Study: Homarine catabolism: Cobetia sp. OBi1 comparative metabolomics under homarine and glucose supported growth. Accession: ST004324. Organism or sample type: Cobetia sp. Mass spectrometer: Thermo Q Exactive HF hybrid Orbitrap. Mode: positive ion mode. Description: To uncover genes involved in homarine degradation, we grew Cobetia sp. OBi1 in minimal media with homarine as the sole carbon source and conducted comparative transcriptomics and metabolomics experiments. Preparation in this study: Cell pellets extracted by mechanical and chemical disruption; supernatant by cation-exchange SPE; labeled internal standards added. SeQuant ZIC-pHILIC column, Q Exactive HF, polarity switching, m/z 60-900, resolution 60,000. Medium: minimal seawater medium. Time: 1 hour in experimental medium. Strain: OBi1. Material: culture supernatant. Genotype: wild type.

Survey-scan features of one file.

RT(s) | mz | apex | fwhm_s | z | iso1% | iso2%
454 | 135.056 | 1.8e4 | 9 | - | - | -
455 | 148.097 | 2.0e5 | 14 | - | - | -
455 | 102.092 | 1.5e5 | 149 | - | - | -
455 | 87.056 | 7.0e4 | 16 | - | - | -
455 | 250.051 | 6.3e4 | 66 | - | - | -
455 | 169.061 | 2.9e4 | 25 | - | - | -
455 | 120.056 | 2.8e4 | 23 | - | - | -
455 | 188.092 | 2.5e4 | 17 | - | - | -
455 | 126.092 | 2.4e4 | 9 | - | - | -
455 | 68.050 | 2.3e4 | 21 | - | - | -
455 | 355.369 | 1.9e4 | 12 | - | - | -
455 | 263.092 | 1.9e4 | 10 | - | - | -
455 | 153.066 | 5.5e4 | 22 | - | - | -
455 | 113.043 | 3.6e4 | 13 | - | - | -
455 | 273.077 | 3.0e4 | 7 | - | - | -
455 | 155.045 | 2.8e4 | 20 | - | - | -
455 | 156.102 | 2.7e4 | 7 | - | - | -
455 | 137.046 | 2.5e4 | 11 | - | - | -
455 | 501.184 | 2.5e4 | 19 | - | - | -
455 | 235.081 | 2.4e4 | 22 | - | - | -
455 | 188.071 | 2.0e4 | 11 | - | - | -
455 | 220.170 | 1.9e4 | 9 | - | - | -
455 | 140.107 | 1.8e4 | 16 | - | - | -
456 | 60.058 | 1.0e5 | 8 | - | - | -
456 | 121.040 | 4.2e4 | 14 | - | - | -
456 | 227.212 | 2.5e4 | 8 | - | - | -
456 | 85.052 | 2.4e4 | 14 | - | - | -
456 | 302.104 | 1.9e4 | 33 | - | - | -
457 | 106.053 | 5.0e4 | 8 | - | - | -
457 | 177.087 | 3.4e4 | 28 | - | - | -
457 | 737.286 | 3.2e4 | 27 | - | - | -
457 | 166.059 | 2.8e4 | 17 | - | - | -
457 | 375.157 | 2.3e4 | 21 | - | - | -
457 | 156.077 | 2.3e4 | 15 | - | - | -
457 | 133.134 | 2.2e4 | 11 | - | - | -
457 | 165.049 | 2.1e4 | 6 | - | - | -
458 | 166.108 | 1.7e5 | 18 | - | - | -
458 | 89.108 | 1.0e5 | 218 | - | - | -
458 | 279.060 | 5.9e4 | 51 | - | - | -
458 | 279.125 | 5.0e4 | 13 | - | - | -
458 | 114.067 | 3.7e4 | 49 | - | - | -
458 | 199.108 | 3.4e4 | 12 | - | - | -
458 | 172.097 | 3.1e4 | 22 | - | - | -
458 | 129.103 | 3.0e4 | 13 | - | - | -
458 | 73.085 | 2.5e4 | 7 | - | - | -
458 | 386.196 | 2.1e4 | 13 | - | - | -
459 | 111.067 | 1.8e5 | 15 | - | - | -
459 | 136.040 | 4.5e4 | 17 | - | - | -
459 | 147.081 | 2.5e4 | 19 | - | - | -
459 | 344.166 | 2.2e4 | 25 | - | - | -
460 | 142.080 | 3.8e4 | 6 | - | - | -
460 | 236.074 | 3.6e4 | 89 | - | - | -
460 | 62.983 | 3.0e4 | 34 | - | - | -
460 | 175.059 | 2.4e4 | 6 | - | - | -
461 | 100.051 | 4.7e4 | 17 | - | - | -
461 | 157.074 | 3.0e4 | 8 | - | - | -
461 | 159.031 | 2.5e4 | 48 | - | - | -
461 | 84.081 | 2.5e4 | 33 | - | - | -
461 | 82.066 | 2.0e4 | 15 | - | - | -
462 | 185.069 | 1.9e5 | 17 | 1 | 8 | -
462 | 205.061 | 3.8e4 | 12 | - | - | -
462 | 124.076 | 1.8e4 | 18 | - | - | -
463 | 60.058 | 1.1e5 | 8 | - | - | -
463 | 103.087 | 4.7e4 | 64 | - | - | -
463 | 92.132 | 3.8e4 | 13 | - | - | -
463 | 161.093 | 2.5e4 | 17 | - | - | -
463 | 85.040 | 2.0e4 | 7 | - | - | -
464 | 181.061 | 4.1e4 | 28 | - | - | -
464 | 184.072 | 3.1e4 | 17 | - | - | -
464 | 137.130 | 2.9e4 | 16 | - | - | -
464 | 148.040 | 2.7e4 | 93 | - | - | -
464 | 151.098 | 2.6e4 | 43 | - | - | -
464 | 166.966 | 1.9e4 | 7 | - | - | -
465 | 174.055 | 1.2e5 | 18 | - | - | -
465 | 102.034 | 3.5e4 | 37 | - | - | -
465 | 60.067 | 2.3e4 | 18 | - | - | -
465 | 117.103 | 2.2e4 | 11 | - | - | -
465 | 134.097 | 2.0e4 | 8 | - | - | -
465 | 166.087 | 1.9e4 | 22 | - | - | -
466 | 138.137 | 1.0e5 | 20 | - | - | -
466 | 146.118 | 3.7e4 | 45 | - | - | -
466 | 108.045 | 3.6e4 | 6 | - | - | -
466 | 185.165 | 3.5e4 | 46 | - | - | -
466 | 378.134 | 3.1e4 | 15 | - | - | -
466 | 302.306 | 2.6e4 | 5 | - | - | -
466 | 212.212 | 2.0e4 | 5 | - | - | -
466 | 139.140 | 2.0e4 | 8 | - | - | -
467 | 111.067 | 1.8e5 | 23 | - | - | -
467 | 142.080 | 4.9e4 | 17 | - | - | -
467 | 152.071 | 3.5e4 | 20 | - | - | -
467 | 140.146 | 3.3e4 | 18 | - | - | -
467 | 377.242 | 2.6e4 | 14 | - | - | -
467 | 126.092 | 2.4e4 | 9 | - | - | -
467 | 361.184 | 2.1e4 | 7 | - | - | -
467 | 93.138 | 9.9e4 | 24 | - | - | -
467 | 142.086 | 3.4e4 | 55 | - | - | -
467 | 136.062 | 2.5e4 | 4 | - | - | -
468 | 106.053 | 4.4e4 | 9 | - | - | -
468 | 115.051 | 2.6e4 | 21 | - | - | -
468 | 135.077 | 2.5e4 | 21 | - | - | -
468 | 179.064 | 1.9e4 | 7 | - | - | -
469 | 178.108 | 5.8e4 | 17 | - | - | -
469 | 230.093 | 2.4e4 | 24 | - | - | -
469 | 185.100 | 2.3e4 | 7 | - | - | -
469 | 229.073 | 2.3e4 | 27 | - | - | -
469 | 156.139 | 2.3e4 | 9 | - | - | -
469 | 133.063 | 2.3e4 | 10 | - | - | -
469 | 393.085 | 2.3e4 | 10 | - | - | -
469 | 198.124 | 2.2e4 | 14 | - | - | -
469 | 177.114 | 2.0e4 | 24 | - | - | -
469 | 493.328 | 1.9e4 | 12 | - | - | -
470 | 60.058 | 9.5e4 | 7 | - | - | -
470 | 392.288 | 6.1e4 | 51 | - | - | -
470 | 203.103 | 3.6e4 | 26 | - | - | -
470 | 299.155 | 3.3e4 | 20 | - | - | -
470 | 99.092 | 3.0e4 | 88 | - | - | -
470 | 411.990 | 2.2e4 | 22 | - | - | -
470 | 217.061 | 2.1e4 | 7 | - | - | -
470 | 232.061 | 1.9e4 | 7 | - | - | -
471 | 143.082 | 6.1e4 | 57 | - | - | -
471 | 138.066 | 3.1e4 | 13 | - | - | -
471 | 186.186 | 3.0e4 | 35 | - | - | -
471 | 219.048 | 2.4e4 | 5 | - | - | -
471 | 227.397 | 2.3e4 | 25 | - | - | -
471 | 243.207 | 2.2e4 | 21 | - | - | -
471 | 536.166 | 2.0e4 | 11 | - | - | -
471 | 168.066 | 2.0e4 | 13 | - | - | -
471 | 99.081 | 1.9e4 | 13 | - | - | -
471 | 301.163 | 1.8e4 | 11 | - | - | -
472 | 134.081 | 1.2e5 | 14 | - | - | -
472 | 479.201 | 4.8e4 | 15 | - | - | -
472 | 199.127 | 3.7e4 | 14 | - | - | -
472 | 84.058 | 3.4e4 | 29 | - | - | -
472 | 140.144 | 3.4e4 | 37 | - | - | -
472 | 451.197 | 3.0e4 | 14 | - | - | -
472 | 371.327 | 2.8e4 | 15 | - | - | -
472 | 120.066 | 2.7e4 | 17 | - | - | -
472 | 145.080 | 2.6e4 | 53 | - | - | -
472 | 196.995 | 2.3e4 | 19 | - | - | -
472 | 155.118 | 2.0e4 | 20 | - | - | -
472 | 145.061 | 1.9e4 | 6 | - | - | -
472 | 170.045 | 1.9e4 | 15 | - | - | -
473 | 407.050 | 2.3e4 | 11 | - | - | -
473 | 349.166 | 2.2e4 | 9 | - | - | -
473 | 97.065 | 1.9e4 | 9 | - | - | -
473 | 134.072 | 1.9e4 | 22 | - | - | -
473 | 409.212 | 1.9e4 | 12 | - | - | -
474 | 216.066 | 4.8e4 | 16 | - | - | -
474 | 112.096 | 3.2e4 | 74 | - | - | -
474 | 289.176 | 2.2e4 | 27 | - | - | -
474 | 189.114 | 2.2e4 | 7 | - | - | -
474 | 156.077 | 2.1e4 | 23 | - | - | -
474 | 221.017 | 2.0e4 | 5 | - | - | -
474 | 182.082 | 1.8e4 | 14 | - | - | -
475 | 200.071 | 4.9e4 | 17 | - | - | -
475 | 286.160 | 4.1e4 | 34 | - | - | -
475 | 106.053 | 4.1e4 | 10 | - | - | -
475 | 355.935 | 3.3e4 | 53 | - | - | -
475 | 352.260 | 2.8e4 | 9 | - | - | -
475 | 273.127 | 2.1e4 | 19 | - | - | -
475 | 208.181 | 1.9e4 | 12 | - | - | -
475 | 68.050 | 1.9e4 | 8 | - | - | -
475 | 144.080 | 1.8e4 | 24 | - | - | -
476 | 128.107 | 3.6e4 | 32 | - | - | -
476 | 708.512 | 1.8e4 | 15 | - | - | -
477 | 183.965 | 4.8e4 | 13 | - | - | -
477 | 128.048 | 3.5e4 | 9 | - | - | -
477 | 195.088 | 3.5e4 | 92 | - | - | -
477 | 158.081 | 2.8e4 | 51 | - | - | -
477 | 268.061 | 2.4e4 | 14 | - | - | -
477 | 102.056 | 2.1e4 | 17 | - | - | -
477 | 128.954 | 2.0e4 | 15 | - | - | -
477 | 316.285 | 1.8e4 | 6 | - | - | -
478 | 167.057 | 3.3e4 | 11 | - | - | -
478 | 317.084 | 2.8e4 | 28 | - | - | -
478 | 172.097 | 2.2e4 | 12 | - | - | -
478 | 129.139 | 2.0e4 | 9 | - | - | -
478 | 132.077 | 2.0e4 | 16 | - | - | -
478 | 313.996 | 2.0e4 | 20 | - | - | -
478 | 128.054 | 2.0e5 | 11 | - | - | -
478 | 122.072 | 1.0e5 | 15 | - | - | -
478 | 179.045 | 5.6e4 | 21 | - | - | -
478 | 422.064 | 4.6e4 | 15 | - | - | -
478 | 361.184 | 2.6e4 | 16 | - | - | -
478 | 213.160 | 2.5e4 | 36 | - | - | -
478 | 182.045 | 2.2e4 | 6 | - | - | -
478 | 294.207 | 1.8e4 | 17 | - | - | -
478 | 139.061 | 1.8e4 | 12 | - | - | -
479 | 160.108 | 3.7e4 | 16 | - | - | -
479 | 137.108 | 2.5e4 | 33 | - | - | -
479 | 117.103 | 2.1e4 | 24 | - | - | -
479 | 126.092 | 2.0e4 | 12 | - | - | -
480 | 162.113 | 1.0e5 | 18 | - | - | -
480 | 132.066 | 6.4e4 | 15 | - | - | -
480 | 262.176 | 4.0e4 | 20 | - | - | -
480 | 211.011 | 2.1e4 | 16 | - | - | -
480 | 127.123 | 1.8e4 | 9 | - | - | -
481 | 71.061 | 1.8e5 | 41 | - | - | -
481 | 131.045 | 4.5e4 | 15 | - | - | -
481 | 174.076 | 4.5e4 | 12 | - | - | -
481 | 185.092 | 3.2e4 | 15 | - | - | -
481 | 437.044 | 3.1e4 | 84 | - | - | -
481 | 217.061 | 2.3e4 | 9 | - | - | -
481 | 297.021 | 2.3e4 | 20 | - | - | -
481 | 167.093 | 2.1e4 | 9 | - | - | -
481 | 136.076 | 2.0e4 | 20 | - | - | -
481 | 240.069 | 1.8e4 | 7 | - | - | -
482 | 84.064 | 1.3e5 | 111 | - | - | -
482 | 166.059 | 2.8e4 | 20 | - | - | -
482 | 60.067 | 2.2e4 | 18 | - | - | -
482 | 101.035 | 2.2e4 | 12 | - | - | -
483 | 192.139 | 2.6e4 | 14 | - | - | -
483 | 193.134 | 2.2e4 | 17 | - | - | -
483 | 302.306 | 2.0e4 | 36 | - | - | -
483 | 101.080 | 2.0e4 | 11 | - | - | -
484 | 123.056 | 5.5e4 | 30 | - | - | -
484 | 180.087 | 3.1e4 | 11 | - | - | -
484 | 150.103 | 2.6e4 | 24 | - | - | -
484 | 204.124 | 1.9e4 | 7 | - | - | -
485 | 257.153 | 3.2e4 | 49 | - | - | -
485 | 137.071 | 2.8e4 | 36 | - | - | -
485 | 358.130 | 2.3e4 | 25 | - | - | -
485 | 72.045 | 1.8e4 | 17 | - | - | -
486 | 150.113 | 2.1e4 | 10 | - | - | -
486 | 153.066 | 1.8e4 | 8 | - | - | -
487 | 111.067 | 1.8e5 | 7 | - | - | -
487 | 183.186 | 6.6e4 | 34 | - | - | -
487 | 272.096 | 3.5e4 | 16 | - | - | -
487 | 384.180 | 2.5e4 | 16 | - | - | -
487 | 352.260 | 2.4e4 | 19 | - | - | -
487 | 154.087 | 2.4e4 | 32 | - | - | -
487 | 167.093 | 2.2e4 | 7 | - | - | -
488 | 88.040 | 9.7e4 | 15 | - | - | -
488 | 100.040 | 7.6e4 | 15 | - | - | -
488 | 138.974 | 6.1e4 | 12 | - | - | -
488 | 106.053 | 4.6e4 | 11 | - | - | -
488 | 118.050 | 3.7e4 | 7 | - | - | -
488 | 206.045 | 3.7e4 | 22 | - | - | -
488 | 231.077 | 2.8e4 | 62 | - | - | -
488 | 147.113 | 2.0e4 | 16 | - | - | -
488 | 166.087 | 1.9e4 | 10 | - | - | -
489 | 105.045 | 5.5e4 | 12 | - | - | -
489 | 176.103 | 2.6e4 | 18 | - | - | -
489 | 189.114 | 2.6e4 | 22 | - | - | -
489 | 133.064 | 2.1e4 | 10 | - | - | -
489 | 229.073 | 1.9e4 | 10 | - | - | -
490 | 283.070 | 1.3e5 | 36 | - | - | -
490 | 117.114 | 5.3e4 | 17 | - | - | -
490 | 153.091 | 5.1e4 | 18 | - | - | -
490 | 141.139 | 3.6e4 | 75 | - | - | -
490 | 460.270 | 3.3e4 | 53 | - | - | -
490 | 126.078 | 2.8e4 | 31 | - | - | -
490 | 61.049 | 2.5e4 | 21 | - | - | -
490 | 182.015 | 1.9e4 | 18 | - | - | -
490 | 189.135 | 1.8e4 | 7 | - | - | -
491 | 225.087 | 4.1e4 | 9 | - | - | -
491 | 161.056 | 2.9e4 | 9 | - | - | -
491 | 115.051 | 2.0e4 | 7 | - | - | -
491 | 87.064 | 2.0e4 | 8 | - | - | -
491 | 251.985 | 1.9e4 | 54 | - | - | -
491 | 134.097 | 1.9e4 | 18 | - | - | -
491 | 82.946 | 1.8e4 | 7 | - | - | -
492 | 117.066 | 5.3e4 | 22 | - | - | -
492 | 230.045 | 4.6e4 | 13 | - | - | -
492 | 210.077 | 2.7e4 | 20 | - | - | -
492 | 246.243 | 2.2e4 | 13 | - | - | -
492 | 155.087 | 2.1e4 | 9 | - | - | -
493 | 60.058 | 1.1e5 | 9 | - | - | -
493 | 80.949 | 5.7e4 | 15 | - | - | -
493 | 299.044 | 3.9e4 | 31 | - | - | -
493 | 191.045 | 3.6e4 | 17 | - | - | -
493 | 65.027 | 2.9e4 | 39 | - | - | -
493 | 475.298 | 2.4e4 | 21 | - | - | -
493 | 219.048 | 2.1e4 | 36 | - | - | -
493 | 349.166 | 2.1e4 | 15 | - | - | -
493 | 536.166 | 2.0e4 | 19 | - | - | -
493 | 174.113 | 2.0e4 | 14 | - | - | -
493 | 191.053 | 1.9e4 | 9 | - | - | -
494 | 222.113 | 4.9e4 | 17 | - | - | -
494 | 157.097 | 3.1e4 | 48 | - | - | -
494 | 127.062 | 2.6e4 | 28 | - | - | -
494 | 285.201 | 2.3e4 | 34 | - | - | -
494 | 238.940 | 2.3e4 | 15 | - | - | -
494 | 314.147 | 2.1e4 | 13 | - | - | -
494 | 179.064 | 2.1e4 | 16 | - | - | -
494 | 294.207 | 2.0e4 | 10 | - | - | -
495 | 124.040 | 1.8e5 | 8 | - | - | -
495 | 111.067 | 1.8e5 | 7 | - | - | -
495 | 105.045 | 6.6e4 | 4 | - | - | -
495 | 204.114 | 2.9e4 | 15 | - | - | -
495 | 196.995 | 2.1e4 | 9 | - | - | -
496 | 125.131 | 1.7e5 | 14 | - | - | -
496 | 125.108 | 5.7e4 | 91 | - | - | -
496 | 168.066 | 2.9e4 | 24 | - | - | -
497 | 79.125 | 8.4e4 | 12 | - | - | -
497 | 197.112 | 4.6e4 | 10 | - | - | -
497 | 317.084 | 2.5e4 | 7 | - | - | -
497 | 493.327 | 2.5e4 | 7 | - | - | -
497 | 268.061 | 2.4e4 | 5 | - | - | -
497 | 247.166 | 2.4e4 | 22 | - | - | -
497 | 133.063 | 2.3e4 | 5 | - | - | -
497 | 213.160 | 2.1e4 | 10 | - | - | -
498 | 232.061 | 1.4e5 | 12 | 1 | 18 | -
498 | 364.235 | 9.8e4 | 12 | - | - | -
498 | 223.977 | 6.6e4 | 307 | - | - | -
498 | 189.066 | 5.6e4 | 18 | - | - | -
498 | 405.054 | 4.7e4 | 79 | - | - | -
498 | 218.045 | 2.9e4 | 13 | - | - | -
498 | 273.127 | 2.4e4 | 19 | - | - | -
498 | 124.076 | 1.9e4 | 8 | - | - | -
499 | 60.058 | 1.1e5 | 12 | - | - | -
499 | 376.117 | 5.1e4 | 12 | - | - | -
499 | 280.184 | 2.8e4 | 8 | - | - | -
499 | 112.059 | 2.5e4 | 20 | - | - | -
499 | 119.090 | 2.4e4 | 22 | - | - | -
500 | 258.118 | 1.1e5 | 18 | - | - | -
500 | 393.153 | 6.7e4 | 13 | - | - | -
500 | 233.056 | 4.5e4 | 17 | - | - | -
500 | 106.053 | 4.0e4 | 8 | - | - | -
500 | 216.107 | 3.6e4 | 20 | - | - | -
500 | 224.128 | 3.1e4 | 20 | - | - | -
500 | 174.113 | 2.8e4 | 21 | - | - | -
500 | 228.144 | 2.8e4 | 9 | - | - | -
500 | 196.081 | 2.8e4 | 36 | - | - | -
500 | 122.547 | 2.6e4 | 44 | - | - | -
500 | 167.163 | 2.5e4 | 10 | - | - | -
500 | 188.128 | 2.3e4 | 32 | - | - | -
500 | 154.061 | 2.3e4 | 14 | - | - | -
500 | 166.087 | 2.2e4 | 8 | - | - | -
500 | 133.063 | 2.2e4 | 6 | - | - | -
500 | 218.103 | 1.9e4 | 8 | - | - | -
501 | 111.067 | 1.8e5 | 7 | - | - | -
501 | 193.010 | 1.2e5 | 17 | - | - | -
501 | 156.052 | 1.1e5 | 17 | - | - | -
501 | 244.061 | 8.0e4 | 16 | - | - | -
501 | 142.050 | 6.2e4 | 13 | - | - | -
501 | 331.083 | 3.8e4 | 12 | - | - | -
501 | 218.063 | 3.1e4 | 10 | - | - | -
501 | 123.081 | 2.8e4 | 24 | - | - | -
502 | 154.057 | 1.8e5 | 18 | - | - | -
502 | 105.045 | 5.7e4 | 10 | - | - | -
502 | 113.033 | 4.9e4 | 14 | - | - | -
502 | 340.349 | 2.1e4 | 16 | - | - | -
502 | 260.150 | 2.0e4 | 32 | - | - | -
503 | 152.057 | 1.1e5 | 17 | - | - | -
503 | 415.135 | 5.1e4 | 17 | - | - | -
503 | 309.101 | 4.4e4 | 13 | - | - | -
503 | 266.087 | 2.8e4 | 9 | - | - | -
503 | 147.077 | 2.6e4 | 17 | - | - | -
503 | 242.123 | 2.1e4 | 7 | - | - | -
503 | 391.961 | 2.1e4 | 12 | - | - | -
503 | 120.056 | 1.9e4 | 22 | - | - | -
503 | 147.081 | 1.9e4 | 11 | - | - | -
503 | 68.050 | 1.8e4 | 7 | - | - | -
504 | 213.094 | 2.2e4 | 27 | - | - | -
504 | 243.207 | 2.0e4 | 7 | - | - | -
504 | 60.067 | 1.9e4 | 8 | - | - | -
505 | 138.028 | 1.0e5 | 17 | - | - | -
505 | 178.040 | 2.8e4 | 11 | - | - | -
505 | 159.031 | 2.6e4 | 54 | - | - | -
506 | 184.072 | 7.7e4 | 12 | - | - | -
506 | 185.076 | 3.8e4 | 11 | - | - | -
506 | 136.062 | 2.7e4 | 58 | - | - | -
506 | 276.128 | 2.3e4 | 7 | - | - | -
506 | 158.081 | 2.3e4 | 5 | - | - | -
506 | 375.157 | 2.3e4 | 10 | - | - | -
506 | 317.008 | 2.2e4 | 47 | - | - | -
506 | 536.166 | 2.1e4 | 20 | - | - | -
506 | 193.134 | 2.0e4 | 19 | - | - | -
506 | 143.981 | 1.9e4 | 10 | - | - | -
506 | 220.170 | 1.9e4 | 5 | - | - | -
507 | 111.067 | 1.7e5 | 62 | - | - | -
507 | 339.346 | 1.5e5 | 274 | - | - | -
507 | 145.061 | 1.1e5 | 12 | - | - | -
507 | 213.107 | 6.3e4 | 15 | - | - | -
507 | 194.045 | 3.0e4 | 12 | - | - | -
507 | 65.027 | 2.7e4 | 38 | - | - | -
507 | 71.050 | 2.6e4 | 23 | - | - | -
507 | 156.038 | 2.5e4 | 19 | - | - | -
507 | 151.087 | 2.3e4 | 59 | - | - | -
507 | 165.091 | 2.0e4 | 7 | - | - | -
507 | 246.243 | 1.9e4 | 5 | - | - | -
507 | 135.056 | 8.8e4 | 12 | - | - | -
507 | 236.150 | 7.4e4 | 16 | - | - | -
507 | 153.066 | 2.8e4 | 33 | - | - | -
507 | 164.137 | 2.7e4 | 93 | - | - | -
507 | 113.037 | 2.6e4 | 7 | - | - | -
507 | 358.130 | 2.5e4 | 42 | - | - | -
507 | 289.176 | 2.4e4 | 7 | - | - | -
507 | 211.108 | 1.9e4 | 9 | - | - | -
507 | 362.020 | 1.8e4 | 5 | - | - | -
508 | 132.066 | 4.7e4 | 19 | - | - | -
508 | 355.935 | 3.0e4 | 24 | - | - | -
508 | 160.097 | 2.5e4 | 58 | - | - | -
509 | 139.050 | 1.6e5 | 34 | - | - | -
509 | 157.170 | 4.4e4 | 65 | - | - | -
509 | 121.032 | 3.9e4 | 10 | - | - | -
509 | 104.037 | 3.4e4 | 124 | - | - | -
509 | 167.045 | 3.1e4 | 17 | - | - | -
509 | 115.095 | 2.2e4 | 17 | - | - | -
